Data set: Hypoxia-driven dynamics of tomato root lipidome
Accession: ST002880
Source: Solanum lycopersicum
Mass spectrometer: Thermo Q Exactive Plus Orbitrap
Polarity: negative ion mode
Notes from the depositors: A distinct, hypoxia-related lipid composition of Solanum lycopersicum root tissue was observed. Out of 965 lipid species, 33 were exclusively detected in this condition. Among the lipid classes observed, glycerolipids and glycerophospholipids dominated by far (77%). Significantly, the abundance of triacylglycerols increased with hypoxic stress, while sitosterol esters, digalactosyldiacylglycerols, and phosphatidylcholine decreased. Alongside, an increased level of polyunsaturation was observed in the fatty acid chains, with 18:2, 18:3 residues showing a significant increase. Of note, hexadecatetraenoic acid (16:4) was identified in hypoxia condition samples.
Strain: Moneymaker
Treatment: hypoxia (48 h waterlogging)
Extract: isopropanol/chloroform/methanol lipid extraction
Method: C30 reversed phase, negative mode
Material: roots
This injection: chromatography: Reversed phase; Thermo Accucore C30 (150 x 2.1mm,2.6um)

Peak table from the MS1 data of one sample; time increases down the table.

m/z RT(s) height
887.699 1517 6.1e5
113.022 1517 1.8e5
731.635 1518 2.4e5
112.946 1518 1.9e5
112.980 1519 2.3e5
158.981 1520 7.5e4
134.921 1521 1.1e5
176.912 1521 8.5e4
158.909 1521 8.1e4
113.988 1522 6.6e5
149.936 1522 5.2e5
113.925 1522 4.9e5
667.604 1522 3.1e5
113.023 1522 2.6e5
114.988 1522 1.5e5
338.858 1522 1.1e5
158.967 1522 8.8e4
115.915 1522 7.7e4
333.856 1523 1.8e5
332.855 1523 1.0e5
198.864 1523 9.6e4
330.857 1525 1.4e5
290.866 1526 8.9e4
259.901 1527 3.9e5
294.950 1527 3.2e5
280.898 1527 3.1e5
271.016 1527 2.5e5
336.856 1527 2.5e5
256.906 1527 2.2e5
197.962 1527 1.7e5
199.850 1527 1.2e5
303.899 1527 1.2e5
131.034 1527 1.2e5
260.899 1527 1.1e5
317.006 1527 9.0e4
248.960 1528 5.5e5
213.910 1528 4.0e5
145.049 1528 2.1e5
334.855 1528 1.8e5
274.896 1528 1.7e5
214.909 1530 1.0e5
239.059 1530 8.8e4
131.914 1531 2.2e5
112.980 1531 2.1e5
201.858 1531 1.9e5
210.916 1531 1.9e5
115.915 1531 7.5e4
117.918 1532 3.0e5
146.921 1532 1.7e5
335.856 1532 1.2e5
158.990 1532 9.8e4
100.925 1532 2.9e5
159.065 1532 9.3e4
158.981 1532 7.7e4
112.946 1533 1.5e5
131.914 1534 2.1e5
159.039 1534 8.5e4
208.848 1534 7.5e4
136.890 1534 3.4e5
112.980 1534 2.2e5
206.850 1534 7.8e4
158.968 1534 7.7e4
212.849 1535 1.3e5
882.696 1535 8.3e4
150.888 1535 8.1e4
135.894 1536 1.4e5
158.990 1536 1.1e5
209.849 1537 8.5e4
116.920 1538 6.4e5
113.024 1539 1.6e5
655.604 1540 5.8e5
913.714 1540 4.5e5
113.023 1541 2.4e5
113.925 1544 3.4e5
117.918 1544 2.6e5
887.698 1544 2.0e5
260.899 1545 9.8e4
112.945 1546 1.9e5
113.988 1547 6.2e5
113.925 1547 4.7e5
198.864 1547 7.6e4
200.858 1548 6.4e5
160.917 1548 4.6e5
259.901 1548 3.8e5
117.918 1548 2.7e5
145.049 1548 2.4e5
112.981 1548 2.2e5
256.906 1548 1.9e5
334.855 1548 1.9e5
333.856 1548 1.8e5
112.946 1548 1.7e5
201.858 1548 1.6e5
199.850 1548 1.0e5
158.990 1548 1.0e5
338.858 1548 9.8e4
142.928 1549 4.1e5
102.931 1549 8.0e4
239.060 1551 1.8e5
313.079 1551 1.1e5
188.887 1551 8.9e4
